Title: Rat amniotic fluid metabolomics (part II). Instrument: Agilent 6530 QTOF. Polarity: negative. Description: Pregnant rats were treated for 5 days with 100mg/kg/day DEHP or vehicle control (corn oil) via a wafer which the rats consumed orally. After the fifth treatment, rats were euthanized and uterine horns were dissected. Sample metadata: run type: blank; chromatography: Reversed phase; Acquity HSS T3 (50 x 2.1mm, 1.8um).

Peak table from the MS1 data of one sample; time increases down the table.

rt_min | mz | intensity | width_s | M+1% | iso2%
23.01 | 691.405 | 4.1e3 | 12 | 57 | -
23.01 | 343.241 | 2.9e3 | 4 | 27 | 48
23.01 | 375.252 | 2.3e3 | 3 | - | -
23.01 | 437.220 | 2.0e3 | 3 | - | -
23.01 | 463.357 | 1.9e3 | 3 | - | -
23.01 | 591.301 | 1.5e3 | 8 | - | -
23.01 | 525.292 | 1.5e3 | 4 | - | -
23.01 | 653.552 | 1.4e3 | 3 | 64 | -
23.02 | 535.402 | 5.5e3 | 5 | - | -
23.02 | 409.368 | 3.9e3 | 4 | 32 | -
23.02 | 619.327 | 1.7e3 | 15 | - | -
23.02 | 905.657 | 1.5e3 | 7 | 67 | -
23.02 | 712.382 | 1.5e3 | 7 | - | -
23.02 | 715.386 | 1.5e3 | 9 | - | -
23.03 | 676.405 | 3.3e3 | 9 | - | -
23.03 | 685.378 | 3.2e3 | 8 | 65 | -
23.03 | 684.425 | 1.5e3 | 6 | - | -
23.04 | 397.368 | 1.0e4 | 3 | 29 | -
23.04 | 571.438 | 5.3e3 | 10 | 36 | -
23.04 | 677.426 | 4.9e3 | 10 | - | -
23.04 | 688.398 | 4.0e3 | 10 | 68 | -
23.04 | 745.417 | 2.5e3 | 10 | 38 | 92
23.04 | 673.399 | 2.0e3 | 7 | - | -
23.05 | 433.344 | 4.5e3 | 3 | 34 | -
23.05 | 541.387 | 2.1e3 | 9 | 55 | -
23.05 | 536.405 | 2.1e3 | 5 | - | -
23.06 | 461.361 | 6.7e3 | 8 | - | -
23.06 | 683.443 | 3.1e3 | 5 | - | -
23.06 | 687.377 | 2.8e3 | 7 | - | -
23.06 | 357.281 | 4.6e3 | 3 | 29 | -
23.10 | 545.422 | 1.0e4 | 4 | 37 | -
23.10 | 842.556 | 4.8e3 | 4 | 47 | 19
23.11 | 595.327 | 2.9e3 | 5 | - | -
23.11 | 568.459 | 2.5e3 | 4 | - | -
23.11 | 622.349 | 1.6e3 | 7 | 64 | -
23.11 | 747.431 | 2.5e3 | 5 | - | -
23.11 | 579.356 | 1.8e3 | 3 | - | -
23.12 | 499.379 | 4.7e3 | 9 | 40 | -
23.12 | 463.377 | 3.0e3 | 12 | 38 | -
23.12 | 551.455 | 2.2e3 | 6 | 38 | -
23.13 | 439.379 | 3.7e3 | 5 | 31 | -
23.13 | 333.279 | 3.5e3 | 3 | 25 | -
23.13 | 687.389 | 2.5e3 | 4 | - | -
23.13 | 818.556 | 2.4e3 | 3 | 48 | -
23.13 | 680.435 | 2.1e3 | 5 | - | -
23.13 | 717.400 | 1.4e3 | 7 | - | -
23.14 | 679.440 | 4.7e3 | 6 | - | -
23.14 | 673.386 | 2.4e3 | 7 | 62 | -
23.14 | 840.543 | 1.9e3 | 6 | 59 | -
23.14 | 599.465 | 1.8e3 | 12 | - | -
23.14 | 621.343 | 1.6e3 | 12 | - | -
23.15 | 678.422 | 3.5e3 | 12 | - | -
23.15 | 481.335 | 1.7e3 | 7 | - | -
23.15 | 119.909 | 1.7e3 | 17 | - | -
23.16 | 411.138 | 4.6e3 | 5 | - | -
23.16 | 917.707 | 2.2e3 | 4 | 67 | 32
23.16 | 409.139 | 2.1e3 | 4 | - | -
23.16 | 379.259 | 2.0e3 | 3 | - | -
23.16 | 935.686 | 1.8e3 | 4 | 61 | 73
23.16 | 542.162 | 1.4e3 | 4 | - | -
23.17 | 341.224 | 1.0e4 | 4 | 21 | 34
23.17 | 428.188 | 7.7e3 | 3 | 40 | 11
23.17 | 889.756 | 7.6e3 | 3 | 58 | 21
23.17 | 440.157 | 7.5e3 | 3 | 27 | 55
23.17 | 444.110 | 6.8e3 | 2 | - | -
23.17 | 657.502 | 6.6e3 | 3 | 44 | -
23.17 | 446.104 | 6.3e3 | 2 | 21 | -
23.17 | 191.861 | 5.8e3 | 2 | - | -
23.17 | 907.727 | 5.6e3 | 3 | 63 | 56
23.17 | 193.857 | 5.2e3 | 3 | - | -
23.17 | 136.892 | 5.0e3 | 6 | 14 | -
23.17 | 446.189 | 4.9e3 | 4 | 34 | 43
23.17 | 957.740 | 4.3e3 | 3 | 65 | -
23.17 | 153.868 | 4.0e3 | 3 | - | -
23.17 | 423.223 | 3.2e3 | 6 | - | -
23.17 | 437.199 | 3.0e3 | 4 | - | -
23.17 | 293.179 | 2.9e3 | 26 | - | -
23.17 | 895.767 | 2.9e3 | 2 | 70 | -
23.17 | 115.921 | 2.8e3 | 4 | - | -
23.17 | 382.192 | 2.6e3 | 3 | - | -
23.17 | 155.866 | 2.3e3 | 4 | - | -
23.17 | 568.534 | 2.2e3 | 4 | - | -
23.17 | 709.456 | 2.0e3 | 4 | 52 | -
23.17 | 409.206 | 1.9e3 | 4 | - | -
23.17 | 195.854 | 1.8e3 | 2 | - | -
23.17 | 381.250 | 1.8e3 | 3 | - | -
23.17 | 215.033 | 1.5e3 | 4 | - | -
23.17 | 647.474 | 1.4e3 | 3 | - | -
23.18 | 694.484 | 9.5e3 | 4 | - | -
23.18 | 666.453 | 7.0e3 | 3 | 52 | 20
23.18 | 456.219 | 6.8e3 | 6 | 39 | -
23.18 | 447.359 | 6.2e3 | 3 | 28 | -
23.18 | 419.240 | 5.9e3 | 4 | 28 | -
23.18 | 418.159 | 5.0e3 | 3 | 36 | 39
23.18 | 669.459 | 4.1e3 | 4 | 47 | 55
23.18 | 381.195 | 4.1e3 | 3 | - | -
23.18 | 719.475 | 3.8e3 | 4 | 45 | -
23.18 | 400.175 | 3.7e3 | 4 | - | -
23.18 | 659.435 | 3.6e3 | 4 | 55 | 71
23.18 | 413.135 | 3.4e3 | 6 | - | -
23.18 | 460.168 | 2.9e3 | 5 | 41 | 57
23.18 | 470.199 | 2.4e3 | 5 | - | -
23.18 | 498.141 | 1.8e3 | 3 | - | -
23.18 | 708.459 | 1.6e3 | 4 | - | -
23.18 | 663.427 | 1.5e3 | 5 | - | -
23.18 | 963.745 | 1.5e3 | 2 | - | -
23.18 | 932.742 | 1.5e3 | 3 | - | -
23.18 | 725.485 | 1.5e3 | 4 | - | -
23.18 | 479.376 | 1.4e3 | 4 | - | -
23.19 | 398.215 | 1.9e3 | 4 | - | -
23.20 | 412.192 | 5.1e3 | 5 | - | -
23.20 | 481.210 | 3.8e3 | 5 | - | -
23.20 | 834.550 | 3.7e3 | 3 | 49 | -
23.20 | 433.311 | 1.6e3 | 3 | - | -
23.21 | 397.332 | 7.4e3 | 3 | 30 | -
23.21 | 431.195 | 5.0e3 | 6 | 28 | 43
23.21 | 423.384 | 2.0e3 | 4 | - | -
23.21 | 808.526 | 5.9e3 | 3 | 48 | 42
23.22 | 615.202 | 6.5e3 | 4 | 36 | 46
23.22 | 577.375 | 3.5e3 | 4 | - | -
23.22 | 886.544 | 3.5e3 | 4 | 51 | 22
23.22 | 517.391 | 3.1e3 | 4 | - | -
23.22 | 665.256 | 2.4e3 | 4 | 44 | -
23.23 | 297.125 | 5.6e3 | 4 | 20 | -
23.23 | 605.239 | 3.4e3 | 4 | 40 | -
23.23 | 603.223 | 2.8e3 | 4 | 48 | -
23.23 | 645.296 | 2.6e3 | 2 | - | -
23.23 | 253.134 | 2.5e3 | 4 | - | -
23.23 | 599.290 | 2.5e3 | 3 | 46 | -
23.23 | 389.172 | 1.6e3 | 2 | - | -
23.23 | 657.258 | 1.6e3 | 3 | 42 | -
23.23 | 327.133 | 1.6e3 | 3 | - | -
23.23 | 679.253 | 1.4e3 | 3 | - | -
23.23 | 948.514 | 1.4e3 | 3 | 53 | -
23.23 | 611.252 | 1.4e3 | 2 | 48 | -
23.24 | 372.304 | 3.9e3 | 3 | 34 | -
23.24 | 428.183 | 2.2e3 | 5 | - | -
23.25 | 359.296 | 4.8e3 | 3 | 28 | -
23.25 | 345.256 | 3.7e3 | 3 | - | -
23.25 | 377.268 | 3.6e3 | 4 | - | -
23.25 | 409.205 | 2.4e3 | 3 | - | -
23.26 | 482.235 | 3.4e3 | 4 | 39 | 29
23.26 | 523.432 | 3.4e3 | 7 | 39 | -
23.26 | 457.213 | 3.1e3 | 5 | 31 | 51
23.26 | 321.222 | 2.3e3 | 11 | - | -
23.26 | 439.236 | 2.0e3 | 3 | - | -
23.26 | 447.184 | 1.9e3 | 6 | - | -
23.26 | 681.469 | 1.8e3 | 3 | - | -
23.26 | 438.207 | 1.7e3 | 4 | - | -
23.26 | 691.502 | 9.4e3 | 3 | 34 | -
23.26 | 477.394 | 6.4e3 | 11 | 35 | 16
23.26 | 934.543 | 2.1e3 | 5 | 52 | -
23.26 | 778.502 | 1.6e3 | 5 | 65 | -
23.27 | 411.383 | 4.3e3 | 3 | 27 | -
23.27 | 832.531 | 2.8e3 | 6 | 51 | -
23.27 | 856.528 | 2.4e3 | 5 | 62 | -
23.27 | 379.270 | 2.1e3 | 19 | 28 | -
23.27 | 516.409 | 1.6e3 | 6 | - | -
23.27 | 567.458 | 1.5e3 | 7 | - | -
23.27 | 882.551 | 1.4e3 | 6 | 57 | -
23.27 | 537.406 | 1.4e3 | 3 | - | -
23.28 | 453.395 | 4.5e3 | 5 | 37 | -
23.28 | 515.409 | 3.7e3 | 4 | 32 | -
23.28 | 481.326 | 1.7e3 | 11 | - | -
23.28 | 447.353 | 1.7e3 | 6 | - | -
23.28 | 835.538 | 1.4e3 | 8 | - | -
23.29 | 579.497 | 4.1e3 | 15 | - | -
23.29 | 910.546 | 3.1e3 | 12 | 50 | -
23.29 | 242.944 | 2.8e3 | 7 | - | -
23.29 | 551.462 | 2.2e3 | 10 | 35 | -
23.30 | 435.349 | 6.6e3 | 3 | 28 | -
23.30 | 858.545 | 3.2e3 | 11 | 56 | -
23.30 | 623.424 | 2.9e3 | 3 | 62 | 26
23.30 | 613.395 | 2.2e3 | 2 | - | -
23.30 | 589.455 | 1.5e3 | 5 | - | -
23.32 | 912.559 | 2.2e3 | 9 | 50 | -
23.33 | 163.898 | 3.4e3 | 24 | - | -
23.33 | 119.908 | 2.6e3 | 23 | - | -
23.33 | 425.398 | 2.1e3 | 4 | - | -
23.33 | 936.555 | 1.5e3 | 11 | 59 | -
23.33 | 690.411 | 1.4e3 | 7 | - | -
23.34 | 707.490 | 3.1e3 | 4 | 44 | 45
23.34 | 860.557 | 2.0e3 | 9 | - | -
23.35 | 785.506 | 2.4e3 | 4 | 59 | -
23.36 | 868.568 | 9.2e3 | 9 | 54 | -
23.36 | 659.386 | 2.3e3 | 3 | 60 | -
23.36 | 878.585 | 6.1e3 | 3 | 49 | 22
23.36 | 335.295 | 5.7e3 | 3 | 24 | -
23.36 | 565.448 | 2.3e3 | 6 | 38 | -
23.36 | 833.555 | 1.8e3 | 2 | - | -
23.36 | 964.528 | 1.5e3 | 3 | 61 | -
23.37 | 297.279 | 7.1e3 | 3 | 25 | -
23.37 | 763.554 | 2.8e3 | 3 | - | -
23.37 | 411.348 | 2.1e3 | 4 | - | -
23.37 | 677.399 | 1.8e3 | 14 | 57 | -
23.38 | 385.310 | 1.7e3 | 3 | - | -
23.39 | 549.452 | 9.1e3 | 13 | 40 | -
23.39 | 479.409 | 2.8e3 | 9 | 39 | -
23.39 | 580.502 | 1.6e3 | 15 | - | -
23.39 | 762.505 | 1.6e3 | 6 | - | -
23.40 | 593.409 | 9.8e3 | 3 | 39 | -
23.40 | 555.462 | 4.9e3 | 8 | 38 | -
23.40 | 279.233 | 2.6e3 | 29 | - | -
23.40 | 665.444 | 1.5e3 | 5 | - | -
23.40 | 138.894 | 1.5e3 | 5 | - | -
23.41 | 583.377 | 8.6e3 | 3 | 34 | 26
23.41 | 551.464 | 3.9e3 | 4 | 38 | -
23.41 | 702.418 | 2.0e3 | 19 | 60 | -
23.41 | 529.426 | 5.7e3 | 14 | 39 | -
23.42 | 705.518 | 5.9e3 | 3 | 46 | -
23.42 | 587.410 | 1.8e3 | 3 | 43 | -
23.43 | 101.024 | 2.0e3 | 14 | - | -
23.43 | 735.525 | 1.7e3 | 4 | 43 | -
23.44 | 904.601 | 5.8e3 | 4 | 51 | 19
23.44 | 894.574 | 5.0e3 | 4 | 55 | 49
23.44 | 433.369 | 2.5e3 | 4 | 36 | -
23.44 | 990.549 | 1.8e3 | 2 | 58 | -
23.44 | 972.581 | 1.7e3 | 3 | - | -
23.44 | 579.392 | 1.6e3 | 4 | - | -
23.44 | 956.974 | 1.5e3 | 86 | - | -
23.45 | 164.926 | 2.6e3 | 48 | - | -
23.45 | 673.394 | 2.5e3 | 4 | 56 | -
23.46 | 637.428 | 5.0e3 | 4 | 47 | 20
23.46 | 597.453 | 3.5e3 | 8 | - | -
23.47 | 627.404 | 5.9e3 | 3 | 42 | 49
23.47 | 637.434 | 4.7e3 | 4 | 50 | 22
23.47 | 609.395 | 1.9e3 | 4 | - | -
23.47 | 619.420 | 1.8e3 | 4 | - | -
23.47 | 743.534 | 1.6e3 | 6 | - | -
23.49 | 706.502 | 2.4e3 | 3 | - | -
23.49 | 802.486 | 2.2e3 | 3 | 57 | -
23.49 | 227.201 | 2.0e3 | 16 | - | -
23.49 | 716.531 | 2.0e3 | 3 | - | -
23.50 | 862.577 | 3.3e3 | 5 | 58 | -
23.50 | 828.575 | 1.6e3 | 7 | - | -
23.51 | 310.931 | 1.7e3 | 21 | - | -
23.51 | 505.425 | 3.9e3 | 10 | 39 | -
23.52 | 555.441 | 6.1e3 | 11 | 42 | -
23.52 | 731.534 | 4.0e3 | 4 | 47 | -
23.52 | 761.544 | 3.1e3 | 4 | 51 | -
23.52 | 556.443 | 2.1e3 | 5 | - | -
23.53 | 437.363 | 7.4e3 | 4 | 31 | -
23.53 | 497.341 | 5.1e3 | 4 | 29 | 33
23.53 | 591.463 | 3.2e3 | 10 | - | -
23.53 | 248.964 | 2.5e3 | 30 | - | -
23.53 | 610.446 | 1.7e3 | 2 | - | -
23.54 | 836.557 | 4.3e3 | 3 | 51 | 47
23.54 | 914.572 | 4.1e3 | 3 | 55 | 20
23.54 | 481.330 | 2.7e3 | 22 | 32 | -
23.54 | 976.543 | 1.6e3 | 5 | 63 | -
23.54 | 982.558 | 1.6e3 | 4 | 58 | -
23.54 | 171.138 | 1.5e3 | 15 | - | -
23.55 | 854.588 | 1.6e3 | 10 | - | -
23.56 | 255.233 | 8.3e3 | 16 | - | -
23.56 | 551.465 | 3.7e3 | 9 | - | -
23.56 | 182.900 | 1.5e3 | 16 | - | -
23.56 | 667.469 | 6.1e3 | 4 | 40 | 47
23.56 | 425.362 | 2.3e3 | 3 | - | -
23.56 | 304.913 | 1.9e3 | 26 | - | -
23.56 | 542.433 | 1.6e3 | 3 | - | -
23.57 | 677.497 | 4.7e3 | 5 | - | -
23.57 | 894.586 | 3.9e3 | 7 | 48 | -
23.57 | 636.457 | 2.9e3 | 3 | 47 | -
23.57 | 552.467 | 2.3e3 | 6 | - | -
23.57 | 609.404 | 1.4e3 | 3 | - | -
23.58 | 607.424 | 3.3e3 | 4 | 47 | -
23.58 | 619.420 | 1.8e3 | 3 | - | -
23.58 | 481.423 | 1.7e3 | 7 | - | -
23.58 | 449.198 | 1.6e3 | 2 | - | -
23.58 | 441.242 | 1.6e3 | 3 | - | -
23.59 | 484.250 | 5.3e3 | 3 | 39 | -
23.59 | 459.226 | 4.1e3 | 3 | - | -
23.59 | 379.274 | 3.9e3 | 5 | 23 | -
23.59 | 732.521 | 2.8e3 | 4 | 48 | 55
23.59 | 461.223 | 1.6e3 | 3 | - | -
23.60 | 742.547 | 5.9e3 | 3 | 49 | 15
23.60 | 782.534 | 2.2e3 | 4 | - | -
23.60 | 440.223 | 2.1e3 | 3 | - | -
23.60 | 791.471 | 1.8e3 | 4 | - | -
23.60 | 725.500 | 1.5e3 | 4 | - | -
23.61 | 849.495 | 8.5e3 | 5 | 48 | 13
23.61 | 855.512 | 5.8e3 | 5 | 46 | -
23.61 | 917.480 | 4.7e3 | 5 | 53 | 22
23.61 | 805.482 | 4.5e3 | 5 | - | -
23.61 | 777.495 | 3.9e3 | 5 | - | -
23.61 | 806.495 | 3.0e3 | 4 | - | -
23.61 | 764.528 | 2.6e3 | 5 | 54 | -
23.61 | 701.495 | 1.7e3 | 4 | - | -
23.61 | 807.509 | 1.7e3 | 7 | - | -
23.61 | 907.452 | 1.7e3 | 5 | 35 | 38
23.61 | 985.468 | 2.2e3 | 5 | 50 | 23
23.61 | 923.500 | 1.6e3 | 5 | 46 | -
23.61 | 779.503 | 1.6e3 | 5 | 61 | -
23.63 | 387.326 | 2.6e3 | 3 | - | -
23.63 | 194.924 | 1.6e3 | 14 | - | -
23.64 | 531.441 | 3.5e3 | 16 | - | -
23.64 | 102.937 | 3.0e3 | 12 | - | -
23.64 | 256.236 | 1.8e3 | 5 | - | -
23.64 | 772.511 | 1.6e3 | 4 | 47 | -
23.64 | 523.362 | 1.6e3 | 4 | - | -
23.64 | 691.478 | 1.6e3 | 4 | - | -
23.65 | 886.576 | 1.6e3 | 9 | 50 | -
23.65 | 513.336 | 1.6e3 | 3 | - | -
23.66 | 722.508 | 4.0e3 | 4 | 49 | -
23.66 | 134.891 | 3.4e3 | 6 | - | -
23.66 | 652.457 | 2.0e3 | 4 | - | -
23.66 | 138.895 | 1.9e3 | 5 | - | -
23.66 | 597.448 | 1.9e3 | 5 | 44 | -
23.66 | 870.586 | 7.1e3 | 9 | - | -
23.66 | 872.601 | 4.7e3 | 4 | - | -
23.66 | 599.463 | 2.0e3 | 4 | - | -
23.66 | 510.266 | 1.8e3 | 4 | - | -
23.66 | 207.924 | 1.5e3 | 4 | - | -
23.66 | 532.444 | 1.5e3 | 15 | - | -
23.67 | 704.440 | 2.2e3 | 12 | 60 | -
23.67 | 669.481 | 1.7e3 | 5 | - | -
23.67 | 691.471 | 1.5e3 | 3 | - | -
23.68 | 730.549 | 3.7e3 | 3 | 43 | -
23.69 | 943.497 | 4.3e3 | 6 | 59 | -
23.69 | 803.512 | 3.6e3 | 6 | 53 | -
23.69 | 685.526 | 1.8e3 | 3 | - | -
23.69 | 679.410 | 1.7e3 | 9 | - | -
23.69 | 865.485 | 1.4e3 | 6 | - | -
23.70 | 875.510 | 8.3e3 | 5 | 50 | 19
23.70 | 831.498 | 5.4e3 | 5 | 57 | 25
23.70 | 817.490 | 1.6e3 | 4 | - | -
23.71 | 860.610 | 1.0e4 | 3 | 46 | 18
23.71 | 701.500 | 3.7e3 | 4 | 50 | -
23.71 | 974.605 | 3.3e3 | 4 | 66 | -
23.71 | 992.561 | 1.7e3 | 4 | 61 | -
23.71 | 679.513 | 1.5e3 | 2 | - | -
23.71 | 896.591 | 7.4e3 | 5 | 56 | 43
23.71 | 881.526 | 5.4e3 | 6 | 46 | -
23.71 | 790.543 | 3.2e3 | 3 | 57 | 26
23.71 | 351.326 | 2.1e3 | 7 | 28 | -
23.72 | 653.500 | 5.0e3 | 4 | 42 | 13
23.72 | 805.515 | 1.8e3 | 7 | 68 | -
23.73 | 949.511 | 1.6e3 | 6 | - | -
23.74 | 760.557 | 1.0e4 | 3 | 45 | 14
23.74 | 684.407 | 6.3e3 | 7 | 68 | -
23.74 | 818.554 | 6.2e3 | 4 | 57 | 19
23.74 | 611.408 | 6.0e3 | 3 | 40 | 38
23.74 | 659.384 | 4.0e3 | 8 | 46 | 47
23.74 | 643.472 | 3.7e3 | 4 | 45 | 42
23.74 | 765.574 | 3.3e3 | 4 | - | -
23.74 | 714.551 | 2.3e3 | 4 | - | -
23.74 | 886.553 | 1.6e3 | 4 | 64 | -
23.74 | 583.352 | 1.6e3 | 11 | 38 | -
23.75 | 750.528 | 7.2e3 | 3 | 40 | 39
23.75 | 698.386 | 2.3e3 | 6 | 68 | -
23.75 | 580.448 | 2.1e3 | 4 | 36 | -
23.75 | 595.490 | 1.7e3 | 7 | - | -
23.75 | 691.479 | 1.5e3 | 7 | - | -
23.76 | 649.357 | 2.0e3 | 4 | 41 | 62
23.76 | 721.551 | 5.8e3 | 4 | 45 | -
23.76 | 748.519 | 4.2e3 | 3 | 46 | -
23.77 | 871.587 | 3.5e3 | 3 | - | -
23.78 | 597.397 | 2.6e3 | 4 | 50 | -
23.79 | 439.379 | 6.5e3 | 3 | 31 | -
23.79 | 556.446 | 1.9e3 | 6 | - | -
23.80 | 607.424 | 6.9e3 | 3 | 38 | -
23.80 | 863.509 | 5.3e3 | 5 | 55 | 25
23.80 | 822.531 | 5.1e3 | 4 | 53 | -
23.80 | 869.526 | 3.5e3 | 5 | - | -
23.80 | 819.501 | 3.0e3 | 3 | 56 | 26
23.80 | 791.513 | 3.0e3 | 3 | - | -
23.80 | 792.531 | 1.7e3 | 4 | - | -
23.80 | 999.482 | 1.6e3 | 4 | - | -
23.81 | 363.326 | 5.2e3 | 4 | 25 | -
23.81 | 763.559 | 4.6e3 | 4 | 58 | -
23.81 | 931.496 | 3.7e3 | 4 | 55 | -
23.81 | 831.539 | 1.5e3 | 2 | - | -
23.81 | 859.502 | 1.5e3 | 4 | - | -
23.81 | 679.515 | 6.6e3 | 5 | 51 | 16
23.82 | 669.486 | 6.4e3 | 5 | 46 | 39
23.82 | 173.926 | 4.6e3 | 43 | - | -
23.82 | 761.539 | 2.0e3 | 6 | 53 | -
23.82 | 99.926 | 1.4e3 | 15 | - | -
23.83 | 839.549 | 2.3e3 | 6 | - | -
23.84 | 129.936 | 4.0e3 | 37 | - | -
23.84 | 163.899 | 3.5e3 | 10 | - | -
23.84 | 119.908 | 2.8e3 | 10 | - | -
23.84 | 131.047 | 2.0e3 | 20 | - | -
23.85 | 866.517 | 3.1e3 | 4 | 47 | -
23.85 | 326.187 | 2.6e3 | 15 | - | -
23.85 | 529.426 | 2.4e3 | 4 | - | -
23.85 | 489.215 | 1.8e3 | 15 | - | -
23.85 | 867.518 | 1.4e3 | 4 | - | -
23.85 | 928.487 | 1.4e3 | 5 | 51 | -
23.86 | 788.504 | 2.4e3 | 4 | 57 | 49
23.86 | 641.419 | 1.4e3 | 4 | - | -
23.86 | 554.479 | 1.0e4 | 4 | - | -
23.86 | 533.457 | 1.8e3 | 10 | - | -
23.86 | 640.420 | 1.6e3 | 4 | - | -
23.87 | 555.466 | 5.3e3 | 3 | - | -
23.87 | 812.550 | 4.4e3 | 4 | 62 | -
23.87 | 698.555 | 1.6e3 | 4 | 56 | -
23.88 | 377.342 | 2.9e3 | 5 | 34 | -
23.88 | 556.454 | 1.7e3 | 4 | - | -
23.89 | 842.519 | 8.5e3 | 4 | 43 | 18
